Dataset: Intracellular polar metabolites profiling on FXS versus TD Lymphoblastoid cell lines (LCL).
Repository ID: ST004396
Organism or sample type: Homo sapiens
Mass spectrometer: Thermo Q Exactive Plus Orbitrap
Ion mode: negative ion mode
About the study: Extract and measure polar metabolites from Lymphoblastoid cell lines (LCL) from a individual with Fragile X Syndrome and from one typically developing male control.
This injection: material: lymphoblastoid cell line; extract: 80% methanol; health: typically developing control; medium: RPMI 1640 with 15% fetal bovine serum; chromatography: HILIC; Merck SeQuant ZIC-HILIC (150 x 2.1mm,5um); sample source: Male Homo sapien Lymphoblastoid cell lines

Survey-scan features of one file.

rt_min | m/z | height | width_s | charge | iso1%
8.80 | 92.024 | 3.3e5 | 14 | - | -
8.80 | 205.960 | 2.3e5 | 11 | - | -
8.80 | 94.003 | 1.2e5 | 6 | - | -
8.80 | 138.066 | 1.0e5 | 9 | - | -
8.80 | 72.008 | 9.6e4 | 48 | - | -
8.80 | 123.019 | 8.2e4 | 10 | - | -
8.80 | 173.118 | 6.6e4 | 40 | - | -
8.80 | 108.055 | 6.0e4 | 11 | - | -
8.80 | 151.039 | 5.3e4 | 21 | - | -
8.80 | 352.997 | 5.2e4 | 10 | 1 | 12
8.80 | 126.055 | 4.8e4 | 10 | - | -
8.83 | 101.060 | 3.3e5 | 235 | - | -
8.83 | 558.065 | 1.2e5 | 13 | 1 | 19
8.83 | 320.988 | 6.6e4 | 8 | - | -
8.83 | 213.089 | 6.3e4 | 26 | - | -
8.83 | 133.039 | 6.3e4 | 10 | - | -
8.83 | 162.078 | 6.2e4 | 10 | - | -
8.83 | 200.057 | 4.6e4 | 6 | - | -
8.83 | 206.958 | 4.6e4 | 10 | - | -
8.83 | 174.078 | 4.6e4 | 7 | - | -
8.83 | 203.056 | 4.3e4 | 13 | - | -
8.85 | 122.035 | 2.9e5 | 14 | - | -
8.85 | 131.035 | 2.6e5 | 9 | - | -
8.85 | 243.027 | 1.6e5 | 10 | - | -
8.85 | 158.046 | 9.1e4 | 11 | - | -
8.85 | 131.981 | 7.4e4 | 6 | - | -
8.85 | 190.073 | 7.4e4 | 10 | - | -
8.85 | 116.024 | 6.9e4 | 11 | - | -
8.85 | 191.056 | 6.0e4 | 11 | - | -
8.85 | 165.077 | 4.9e4 | 10 | - | -
8.85 | 193.035 | 4.4e4 | 11 | - | -
8.87 | 304.044 | 2.3e5 | 7 | - | -
8.87 | 154.011 | 1.9e5 | 14 | - | -
8.87 | 132.037 | 1.1e5 | 14 | - | -
8.87 | 72.992 | 4.9e4 | 11 | - | -
8.87 | 133.991 | 4.8e4 | 33 | - | -
8.87 | 203.093 | 4.4e4 | 13 | - | -
8.87 | 337.079 | 4.2e4 | 14 | - | -
8.90 | 474.147 | 8.2e4 | 11 | 1 | 22
8.90 | 80.973 | 6.9e4 | 24 | - | -
8.90 | 212.094 | 5.8e4 | 11 | - | -
8.90 | 133.059 | 4.7e4 | 32 | - | -
8.92 | 173.008 | 1.4e5 | 11 | - | -
8.92 | 343.995 | 8.1e4 | 11 | - | -
8.92 | 229.012 | 5.1e4 | 11 | - | -
8.94 | 121.040 | 3.1e5 | 7 | - | -
8.94 | 122.028 | 1.0e5 | 16 | - | -
8.94 | 125.899 | 7.6e4 | 19 | - | -
8.94 | 224.023 | 5.7e4 | 7 | - | -
8.94 | 248.984 | 4.4e4 | 8 | - | -
8.95 | 448.005 | 6.7e4 | 9 | 1 | 9
8.97 | 111.008 | 1.5e5 | 17 | - | -
8.97 | 190.017 | 9.3e4 | 12 | - | -
8.97 | 97.028 | 6.5e4 | 42 | - | -
8.97 | 466.003 | 5.6e4 | 13 | - | -
8.99 | 112.039 | 3.1e5 | 34 | - | -
8.99 | 429.058 | 9.2e4 | 10 | - | -
8.99 | 124.028 | 7.3e4 | 47 | - | -
8.99 | 144.029 | 5.0e4 | 20 | - | -
8.99 | 168.027 | 4.9e4 | 12 | - | -
8.99 | 157.116 | 4.7e4 | 17 | - | -
9.00 | 421.066 | 1.7e5 | 10 | 1 | 14
9.00 | 555.979 | 6.9e4 | 6 | - | -
9.02 | 116.070 | 2.2e5 | 174 | - | -
9.02 | 116.034 | 1.9e5 | 19 | - | -
9.02 | 274.105 | 7.1e4 | 10 | - | -
9.02 | 126.055 | 5.0e4 | 7 | - | -
9.02 | 487.101 | 4.8e4 | 10 | 1 | 18
9.02 | 425.931 | 4.8e4 | 7 | 1 | 25
9.02 | 556.978 | 4.6e4 | 7 | - | -
9.02 | 323.029 | 3.0e5 | 10 | 1 | 11
9.02 | 429.927 | 4.8e4 | 9 | 1 | 15
9.04 | 129.018 | 3.6e5 | 9 | - | -
9.04 | 136.050 | 2.9e5 | 9 | - | -
9.04 | 91.029 | 2.6e5 | 4 | - | -
9.04 | 123.901 | 1.9e5 | 126 | - | -
9.04 | 138.030 | 7.5e4 | 23 | - | -
9.04 | 175.024 | 7.5e4 | 17 | - | -
9.04 | 98.035 | 4.7e4 | 14 | - | -
9.04 | 76.990 | 4.3e4 | 29 | - | -
9.05 | 313.045 | 4.8e4 | 11 | - | -
9.07 | 493.027 | 6.1e4 | 7 | - | -
9.09 | 112.050 | 1.7e5 | 19 | - | -
9.09 | 99.007 | 9.6e4 | 44 | - | -
9.09 | 188.057 | 7.6e4 | 12 | - | -
9.09 | 119.060 | 4.2e4 | 25 | - | -
9.09 | 617.060 | 4.6e4 | 12 | 2 | 45
9.11 | 131.035 | 3.1e5 | 7 | - | -
9.11 | 122.035 | 3.0e5 | 19 | - | -
9.11 | 91.029 | 2.9e5 | 10 | - | -
9.11 | 614.144 | 1.1e5 | 10 | - | -
9.11 | 148.032 | 1.1e5 | 12 | - | -
9.11 | 201.077 | 9.1e4 | 36 | - | -
9.11 | 225.089 | 8.0e4 | 4 | - | -
9.11 | 398.956 | 7.5e4 | 6 | - | -
9.11 | 164.082 | 6.2e4 | 10 | - | -
9.11 | 196.062 | 6.1e4 | 10 | - | -
9.11 | 80.010 | 5.5e4 | 37 | - | -
9.11 | 200.057 | 5.3e4 | 19 | - | -
9.11 | 135.030 | 5.3e4 | 6 | - | -
9.11 | 161.082 | 5.3e4 | 22 | - | -
9.11 | 146.054 | 5.2e4 | 14 | - | -
9.11 | 151.062 | 5.1e4 | 9 | - | -
9.11 | 174.066 | 5.1e4 | 13 | - | -
9.11 | 174.078 | 4.9e4 | 13 | - | -
9.11 | 158.035 | 4.9e4 | 6 | - | -
9.11 | 193.072 | 4.8e4 | 9 | - | -
9.11 | 201.113 | 4.7e4 | 23 | - | -
9.11 | 162.078 | 4.6e4 | 12 | - | -
9.12 | 460.087 | 4.5e4 | 6 | - | -
9.14 | 628.058 | 2.4e5 | 13 | 1 | 17
9.14 | 476.075 | 1.1e5 | 10 | 1 | 16
9.14 | 268.916 | 5.8e4 | 6 | - | -
9.14 | 273.038 | 5.8e4 | 12 | - | -
9.14 | 246.968 | 1.2e5 | 9 | - | -
9.16 | 90.970 | 1.8e5 | 34 | - | -
9.16 | 258.038 | 6.3e4 | 9 | - | -
9.16 | 134.894 | 6.1e4 | 25 | - | -
9.16 | 140.046 | 5.6e4 | 14 | - | -
9.16 | 324.946 | 5.2e4 | 9 | - | -
9.16 | 153.030 | 4.6e4 | 14 | - | -
9.17 | 511.108 | 9.8e4 | 8 | 1 | 19
9.19 | 131.035 | 1.4e5 | 6 | - | -
9.21 | 203.067 | 1.6e5 | 9 | - | -
9.21 | 116.927 | 7.7e4 | 16 | - | -
9.21 | 125.899 | 6.2e4 | 9 | - | -
9.21 | 377.086 | 1.6e5 | 6 | 1 | 15
9.23 | 404.105 | 1.5e5 | 6 | 1 | 13
9.23 | 124.039 | 9.8e4 | 49 | - | -
9.23 | 208.934 | 5.8e4 | 6 | - | -
9.23 | 172.957 | 5.1e4 | 9 | - | -
9.23 | 144.029 | 4.9e4 | 13 | - | -
9.23 | 194.905 | 4.5e4 | 7 | - | -
9.26 | 100.984 | 2.4e5 | 97 | - | -
9.26 | 229.083 | 2.2e5 | 6 | 1 | 8
9.26 | 74.992 | 2.1e5 | 67 | - | -
9.26 | 160.024 | 1.1e5 | 9 | - | -
9.26 | 233.078 | 9.1e4 | 9 | - | -
9.26 | 193.035 | 8.0e4 | 6 | - | -
9.26 | 180.029 | 7.6e4 | 7 | - | -
9.26 | 173.008 | 7.0e4 | 9 | - | -
9.26 | 111.044 | 6.0e4 | 42 | - | -
9.26 | 260.089 | 5.0e4 | 10 | - | -
9.26 | 161.993 | 4.6e4 | 6 | - | -
9.26 | 303.013 | 6.9e4 | 4 | - | -
9.28 | 253.050 | 3.7e5 | 10 | - | -
9.28 | 167.996 | 9.2e4 | 9 | - | -
9.28 | 482.129 | 5.1e4 | 5 | - | -
9.28 | 136.039 | 4.6e4 | 29 | - | -
9.29 | 281.031 | 1.3e5 | 7 | - | -
9.29 | 259.971 | 1.0e5 | 5 | - | -
9.29 | 400.990 | 5.5e4 | 3 | - | -
9.31 | 347.040 | 4.3e5 | 10 | 1 | 10
9.31 | 259.013 | 1.5e5 | 9 | 1 | 6
9.31 | 357.948 | 9.4e4 | 6 | - | -
9.31 | 125.899 | 6.4e4 | 7 | - | -
9.31 | 231.027 | 4.2e4 | 9 | - | -
9.31 | 266.968 | 1.1e5 | 5 | - | -
9.31 | 455.912 | 5.0e4 | 10 | - | -
9.33 | 229.012 | 4.2e5 | 11 | 1 | 6
9.33 | 142.015 | 6.5e4 | 6 | - | -
9.33 | 326.989 | 1.3e5 | 11 | 1 | 6
9.33 | 261.029 | 1.3e5 | 10 | 1 | 14
9.35 | 148.051 | 4.1e5 | 26 | - | -
9.35 | 91.029 | 3.3e5 | 4 | - | -
9.35 | 92.024 | 3.2e5 | 13 | - | -
9.35 | 130.998 | 2.1e5 | 10 | - | -
9.35 | 141.014 | 2.0e5 | 9 | - | -
9.35 | 239.034 | 1.8e5 | 8 | - | -
9.35 | 445.017 | 1.2e5 | 10 | 1 | 12
9.35 | 139.112 | 1.1e5 | 73 | - | -
9.35 | 210.078 | 8.3e4 | 22 | - | -
9.35 | 166.061 | 6.7e4 | 23 | - | -
9.35 | 120.019 | 6.4e4 | 7 | - | -
9.35 | 108.055 | 6.0e4 | 6 | - | -
9.35 | 174.078 | 5.3e4 | 6 | - | -
9.35 | 237.089 | 5.3e4 | 7 | - | -
9.35 | 151.050 | 5.0e4 | 12 | - | -
9.38 | 116.079 | 2.7e5 | 254 | - | -
9.38 | 80.964 | 2.6e5 | 63 | - | -
9.38 | 138.066 | 1.2e5 | 27 | - | -
9.38 | 239.105 | 4.6e4 | 9 | - | -
9.40 | 433.943 | 2.4e5 | 6 | - | -
9.40 | 96.955 | 2.3e5 | 7 | - | -
9.40 | 219.978 | 1.9e5 | 10 | - | -
9.40 | 402.995 | 1.6e5 | 9 | 1 | 7
9.40 | 170.996 | 1.2e5 | 36 | - | -
9.40 | 212.075 | 1.1e5 | 49 | - | -
9.40 | 439.086 | 1.1e5 | 23 | - | -
9.40 | 315.894 | 5.5e4 | 4 | - | -
9.40 | 672.940 | 5.2e4 | 7 | - | -
9.40 | 300.909 | 5.1e4 | 13 | - | -
9.40 | 335.879 | 5.0e4 | 16 | - | -
9.40 | 232.893 | 4.8e4 | 9 | - | -
9.43 | 91.039 | 2.7e5 | 143 | - | -
9.43 | 194.917 | 2.4e5 | 11 | - | -
9.43 | 335.966 | 2.0e5 | 5 | - | -
9.43 | 531.920 | 1.8e5 | 7 | - | -
9.43 | 457.889 | 1.3e5 | 9 | 1 | 9
9.43 | 610.800 | 1.3e5 | 20 | - | -
